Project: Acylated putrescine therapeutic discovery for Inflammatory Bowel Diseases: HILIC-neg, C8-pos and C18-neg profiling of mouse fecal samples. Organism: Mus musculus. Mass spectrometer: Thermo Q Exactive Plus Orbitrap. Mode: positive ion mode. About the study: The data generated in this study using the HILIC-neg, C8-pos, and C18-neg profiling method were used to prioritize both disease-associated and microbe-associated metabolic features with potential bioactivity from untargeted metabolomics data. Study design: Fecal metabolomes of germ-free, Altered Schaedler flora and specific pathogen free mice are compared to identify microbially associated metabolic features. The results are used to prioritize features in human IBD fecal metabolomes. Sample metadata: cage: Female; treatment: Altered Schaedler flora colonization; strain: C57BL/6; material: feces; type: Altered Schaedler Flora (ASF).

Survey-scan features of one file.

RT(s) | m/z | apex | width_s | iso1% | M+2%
225 | 573.291 | 6.2e5 | 3 | 42 | -
225 | 319.190 | 5.9e5 | 3 | 28 | -
225 | 689.345 | 4.3e5 | 2 | - | -
225 | 399.322 | 4.2e5 | 3 | - | -
225 | 1092.522 | 2.9e5 | 4 | - | -
225 | 1084.037 | 2.8e5 | 3 | - | -
225 | 515.295 | 2.3e5 | 5 | - | -
225 | 547.341 | 9.4e5 | 2 | - | -
225 | 646.437 | 9.3e5 | 3 | 32 | -
225 | 1075.553 | 8.6e5 | 3 | 57 | 35
225 | 593.329 | 7.3e5 | 4 | 32 | -
225 | 359.188 | 6.7e5 | 3 | - | -
225 | 223.063 | 6.1e5 | 3 | - | -
225 | 548.344 | 5.9e5 | 3 | - | -
225 | 1070.600 | 5.4e5 | 2 | 59 | 29
225 | 524.276 | 5.3e5 | 2 | - | -
225 | 501.285 | 4.4e5 | 2 | - | -
225 | 377.199 | 3.8e5 | 3 | - | -
225 | 578.355 | 3.4e5 | 3 | - | -
225 | 1072.545 | 3.0e5 | 3 | 115 | -
225 | 806.917 | 3.0e5 | 3 | 94 | -
225 | 914.472 | 2.6e5 | 2 | 53 | -
225 | 691.466 | 2.2e5 | 3 | - | -
225 | 1082.669 | 8.9e5 | 2 | 52 | 35
225 | 474.295 | 5.8e5 | 3 | 39 | -
225 | 574.355 | 4.0e5 | 2 | - | -
225 | 815.401 | 3.5e5 | 3 | - | -
225 | 311.221 | 3.4e5 | 9 | - | -
225 | 546.328 | 3.4e5 | 2 | - | -
225 | 515.315 | 3.3e5 | 4 | - | -
225 | 825.890 | 3.3e5 | 4 | - | -
225 | 253.143 | 3.2e5 | 4 | - | -
225 | 491.311 | 3.0e5 | 3 | - | -
225 | 1040.103 | 2.8e5 | 1 | 143 | -
225 | 416.246 | 2.7e5 | 3 | - | -
225 | 1087.625 | 2.5e5 | 2 | 69 | -
226 | 311.185 | 5.3e5 | 4 | - | -
226 | 1092.580 | 5.0e5 | 4 | 64 | -
226 | 535.273 | 4.2e5 | 3 | 66 | -
226 | 1061.555 | 4.1e5 | 2 | 79 | -
226 | 388.306 | 3.7e5 | 5 | - | -
226 | 337.252 | 3.1e5 | 3 | - | -
226 | 1042.580 | 2.7e5 | 1 | 85 | -
226 | 1086.562 | 2.4e5 | 3 | 79 | -
226 | 376.261 | 2.3e5 | 3 | - | -
226 | 569.334 | 1.2e6 | 3 | 36 | -
226 | 422.170 | 8.6e5 | 2 | 26 | -
226 | 514.291 | 6.0e5 | 4 | - | -
226 | 690.463 | 5.3e5 | 2 | - | -
226 | 1054.074 | 3.5e5 | 2 | - | -
226 | 448.280 | 3.3e5 | 2 | - | -
226 | 398.275 | 2.6e5 | 3 | - | -
226 | 1064.561 | 2.5e5 | 3 | 109 | -
226 | 223.169 | 2.4e5 | 34 | - | -
226 | 796.427 | 2.4e5 | 3 | - | -
226 | 817.908 | 2.4e5 | 3 | - | -
226 | 1050.562 | 2.2e5 | 2 | - | -
226 | 520.309 | 5.6e5 | 3 | 34 | -
226 | 397.306 | 4.2e5 | 8 | - | -
226 | 803.908 | 4.1e5 | 3 | 88 | -
226 | 1091.518 | 3.8e5 | 4 | 69 | -
226 | 571.349 | 3.6e5 | 3 | - | -
226 | 1069.539 | 2.7e5 | 3 | 48 | -
226 | 1051.620 | 2.6e5 | 2 | - | -
226 | 414.321 | 1.1e6 | 3 | 27 | -
226 | 556.330 | 6.8e5 | 3 | 39 | -
226 | 1083.537 | 3.4e5 | 3 | 78 | -
226 | 255.215 | 3.2e5 | 3 | - | -
226 | 934.490 | 3.0e5 | 3 | 48 | -
226 | 309.205 | 3.0e5 | 16 | - | -
226 | 283.190 | 2.9e5 | 9 | - | -
226 | 555.282 | 2.6e5 | 4 | - | -
226 | 275.200 | 2.3e5 | 4 | - | -
226 | 734.490 | 2.2e5 | 4 | - | -
226 | 602.306 | 2.2e5 | 4 | - | -
227 | 616.176 | 6.0e5 | 3 | 48 | -
227 | 573.356 | 4.3e5 | 3 | - | -
227 | 227.200 | 3.5e5 | 10 | - | -
227 | 826.392 | 2.8e5 | 4 | 71 | -
227 | 1097.536 | 1.3e6 | 2 | 65 | 27
227 | 272.222 | 8.5e5 | 4 | 17 | -
227 | 237.185 | 3.3e5 | 15 | - | -
227 | 269.211 | 2.6e5 | 25 | - | -
227 | 510.257 | 1.2e6 | 3 | 30 | -
227 | 295.190 | 5.7e5 | 4 | - | -
227 | 242.284 | 5.5e5 | 2 | - | -
227 | 267.195 | 4.4e5 | 14 | - | -
227 | 906.497 | 4.3e5 | 3 | 51 | -
227 | 563.337 | 4.0e5 | 3 | 41 | -
227 | 570.383 | 2.9e5 | 3 | 43 | -
227 | 323.221 | 2.8e5 | 4 | - | -
227 | 299.221 | 2.6e5 | 7 | - | -
228 | 243.195 | 7.5e5 | 3 | - | -
228 | 366.264 | 7.0e5 | 3 | 20 | -
228 | 359.326 | 6.1e5 | 3 | 27 | -
228 | 285.206 | 4.7e5 | 10 | - | -
228 | 282.171 | 4.1e5 | 3 | - | -
228 | 563.321 | 4.0e5 | 5 | - | -
228 | 227.211 | 3.1e5 | 3 | - | -
228 | 828.899 | 2.9e5 | 2 | 102 | -
